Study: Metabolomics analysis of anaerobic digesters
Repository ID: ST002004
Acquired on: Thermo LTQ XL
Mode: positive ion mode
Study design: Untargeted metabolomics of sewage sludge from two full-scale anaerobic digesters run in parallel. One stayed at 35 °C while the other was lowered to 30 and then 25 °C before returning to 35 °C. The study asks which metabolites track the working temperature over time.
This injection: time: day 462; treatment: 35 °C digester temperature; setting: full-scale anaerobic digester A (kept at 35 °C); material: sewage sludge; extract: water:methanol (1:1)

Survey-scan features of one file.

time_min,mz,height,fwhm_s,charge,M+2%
5.98,205.118,1.4e4,15,-,-
5.98,70.048,1.1e4,27,-,-
5.98,127.086,8.1e3,27,-,-
5.99,284.222,9.4e3,27,-,-
6.01,60.044,2.6e5,5,-,-
6.01,288.110,1.0e5,38,-,-
6.01,146.980,4.2e4,48,-,-
6.01,136.061,2.0e4,11,-,-
6.01,307.036,1.4e4,24,-,-
6.01,368.028,1.4e4,21,-,-
6.01,328.321,1.3e4,13,-,-
6.01,187.144,1.0e4,20,-,-
6.01,269.101,9.7e3,20,-,-
6.02,286.101,1.1e4,6,-,-
6.02,286.129,9.1e3,12,-,-
6.02,258.242,8.5e3,45,-,-
6.04,152.056,1.6e5,7,-,-
6.04,553.208,1.5e4,16,-,-
6.04,81.044,9.5e3,22,-,-
6.04,358.368,8.3e3,31,-,-
6.05,515.242,6.7e4,9,1,-
6.05,165.109,1.8e4,14,-,-
6.05,104.992,1.8e4,5,-,-
6.05,286.122,1.7e4,20,-,-
6.05,200.023,8.4e3,12,-,-
6.07,79.988,1.6e4,10,-,-
6.07,79.991,1.2e4,5,-,-
6.07,326.068,1.1e4,12,-,-
6.07,152.959,1.0e4,8,-,-
6.07,80.947,9.3e3,12,-,-
6.09,112.896,1.5e4,10,-,-
6.10,60.044,2.6e5,11,-,-
6.12,214.988,9.3e3,48,-,-
6.15,324.069,1.6e5,45,-,-
6.15,113.071,2.4e4,22,-,-
6.15,404.249,2.0e4,29,-,-
6.15,95.024,7.7e3,34,-,-
6.16,513.203,2.7e4,21,-,-
6.16,386.238,2.2e4,44,-,-
6.16,274.268,1.5e4,13,-,-
6.16,315.084,9.1e3,16,-,-
6.18,104.992,5.0e4,11,-,-
6.18,120.966,1.8e4,8,-,-
6.18,96.921,1.5e4,26,-,-
6.18,168.933,1.2e4,11,-,-
6.19,152.056,3.6e5,9,-,-
6.19,112.895,2.1e4,16,-,-
6.19,325.073,1.5e4,23,-,-
6.19,184.928,1.0e4,26,-,-
6.21,88.075,2.1e5,7,-,-
6.21,114.892,8.4e3,28,-,-
6.21,267.172,7.9e3,64,-,-
6.22,286.108,1.4e4,15,-,-
6.24,229.101,5.7e4,30,1,-
6.24,124.086,2.9e4,24,-,-
6.24,370.331,2.6e4,44,-,-
6.24,111.066,2.1e4,14,-,-
6.24,120.966,2.1e4,25,-,-
6.24,141.065,1.4e4,11,-,-
6.24,326.066,1.2e4,36,-,-
6.24,228.093,1.2e4,12,-,-
6.25,266.053,6.3e4,27,1,-
6.27,138.091,9.7e3,8,-,-
6.27,274.266,9.2e3,27,-,-
6.27,228.103,8.6e3,15,-,-
6.27,140.081,8.0e3,12,-,-
6.28,112.895,2.4e4,14,-,-
6.28,113.047,1.2e4,12,-,-
6.28,274.281,1.0e4,9,-,-
6.30,96.921,1.8e4,21,-,-
6.31,274.279,1.6e4,22,-,-
6.33,113.053,4.4e4,27,-,-
6.33,104.992,3.1e4,18,-,-
6.33,113.070,2.3e4,22,-,-
6.33,114.091,1.6e4,68,-,-
6.33,228.093,9.0e3,14,-,-
6.33,112.055,8.5e3,14,-,-
6.34,432.280,5.5e4,29,-,-
6.36,339.141,1.2e5,18,1,-
6.36,165.109,3.3e4,21,-,-
6.36,268.098,1.8e4,15,-,-
6.36,453.209,1.7e4,14,-,-
6.36,345.177,9.0e3,19,-,-
6.37,250.079,1.7e4,27,-,-
6.37,307.063,9.7e3,13,-,-
6.37,435.250,9.1e3,14,-,-
6.37,251.069,7.8e3,15,-,-
6.40,455.175,9.2e3,15,-,-
6.42,60.044,2.6e5,6,-,-
6.43,79.989,2.4e5,7,-,-
6.43,456.191,1.5e5,19,-,-
6.43,495.194,2.4e4,25,-,-
6.43,287.154,1.5e4,12,-,-
6.45,290.085,1.9e4,20,-,-
6.46,469.203,1.3e4,17,-,-
6.48,286.150,8.1e4,19,-,-
6.48,113.071,2.0e4,13,-,-
6.48,457.194,1.6e4,11,-,-
6.48,550.627,1.3e4,9,-,-
6.49,448.275,2.0e4,22,-,-
6.49,522.596,1.9e4,6,1,-
6.49,341.157,9.6e3,18,-,-
6.49,319.303,8.4e3,26,-,-
6.51,60.044,2.8e5,10,-,-
6.51,112.053,1.1e4,8,-,-
6.52,164.106,1.3e4,12,-,-
6.52,246.242,9.1e3,15,-,-
6.52,364.305,8.6e3,5,-,-
6.54,430.264,1.7e4,19,-,-
6.54,404.249,7.8e3,11,-,-
6.57,379.147,2.3e4,22,-,-
6.57,453.229,8.9e3,8,-,-
6.57,498.400,8.0e3,13,-,-
6.58,254.175,5.7e4,14,1,-
6.58,475.342,2.5e4,10,-,-
6.58,493.297,2.2e4,13,-,-
6.58,475.308,2.1e4,11,-,-
6.58,112.052,1.4e4,10,-,-
6.60,471.182,6.1e4,21,1,-
6.60,363.141,1.4e4,27,-,-
6.60,153.053,9.3e3,9,-,-
6.61,165.109,3.4e4,4,-,-
6.61,124.086,1.9e4,21,-,-
6.61,126.066,1.1e4,14,-,-
6.63,60.044,3.0e5,5,-,-
6.63,153.059,2.1e4,14,-,-
6.63,481.261,1.1e4,25,-,-
6.64,268.104,3.3e5,24,1,-
6.64,511.395,1.3e5,14,1,-
6.64,306.059,9.1e4,16,1,-
6.64,146.094,8.5e3,19,-,-
6.64,183.062,8.4e3,20,-,-
6.66,475.312,2.7e4,5,-,-
6.66,190.012,1.5e4,13,-,-
6.66,344.227,9.7e3,16,-,-
6.67,60.044,2.9e5,6,-,-
6.69,326.378,3.7e4,11,-,-
6.69,497.235,2.1e4,28,-,-
6.69,111.066,2.1e4,9,-,-
6.69,381.152,1.6e4,23,-,-
6.69,326.157,1.2e4,24,-,-
6.70,476.305,6.9e4,17,1,-
6.70,83.060,1.6e4,29,-,-
6.70,408.208,9.6e3,16,-,-
6.70,468.389,9.3e3,9,-,-
6.73,165.109,5.6e4,7,-,-
6.73,344.167,1.3e4,12,-,-
6.75,360.222,3.3e4,20,-,-
6.75,487.177,1.6e4,7,-,-
6.75,459.351,1.2e4,24,-,-
6.75,411.321,1.1e4,28,-,-
6.75,81.044,1.0e4,37,-,-
6.75,266.074,9.2e3,20,-,-
6.77,60.044,3.4e5,4,-,-
6.77,244.092,2.1e5,15,1,-
6.77,406.202,2.0e5,23,1,-
6.77,74.096,5.9e4,94,-,-
6.77,342.212,4.5e4,24,-,-
6.77,305.303,1.8e4,12,-,-
6.77,474.290,1.6e4,25,-,-
6.77,332.331,1.1e4,5,-,-
6.77,302.145,1.0e4,7,-,-
6.77,356.388,9.9e3,7,-,-
6.77,302.268,9.1e3,15,-,-
6.78,123.091,9.5e4,15,-,-
6.78,118.086,6.2e4,28,-,-
6.78,111.066,3.2e4,19,-,-
6.78,282.048,2.1e4,16,-,-
6.78,526.430,9.5e3,9,-,-
6.78,95.060,8.0e3,8,-,-
6.80,176.139,2.2e4,14,-,-
6.80,419.276,1.5e4,9,-,-
6.80,223.074,1.1e4,17,-,-
6.80,286.106,8.9e3,13,-,-
6.81,83.060,1.7e4,22,-,-
6.83,300.289,1.2e5,7,1,-
6.83,304.299,7.7e4,11,-,-
6.83,165.109,6.4e4,11,-,-
6.83,358.342,3.6e4,5,-,-
6.83,332.331,1.0e4,6,-,-
6.83,260.221,9.5e3,22,-,-
6.84,274.237,1.8e4,9,-,-
6.84,81.987,1.7e4,4,-,-
6.84,146.094,9.8e3,12,-,-
6.86,274.256,2.0e4,13,-,-
6.86,365.178,1.7e4,15,-,-
6.86,286.119,1.7e4,11,-,-
6.86,274.339,1.7e4,14,-,-
6.86,334.295,8.1e3,15,-,-
6.87,60.044,3.0e5,6,-,-
6.87,276.280,9.5e4,4,1,-
6.87,274.266,9.5e4,8,-,-
6.87,274.288,3.0e4,4,-,-
6.87,274.251,2.0e4,12,-,-
6.87,274.294,1.8e4,12,-,-
6.89,274.263,5.4e4,11,-,-
6.89,286.273,4.1e4,9,-,-
6.89,274.297,1.7e4,12,-,-
6.89,274.208,1.6e4,12,-,-
6.89,672.489,9.7e3,9,-,-
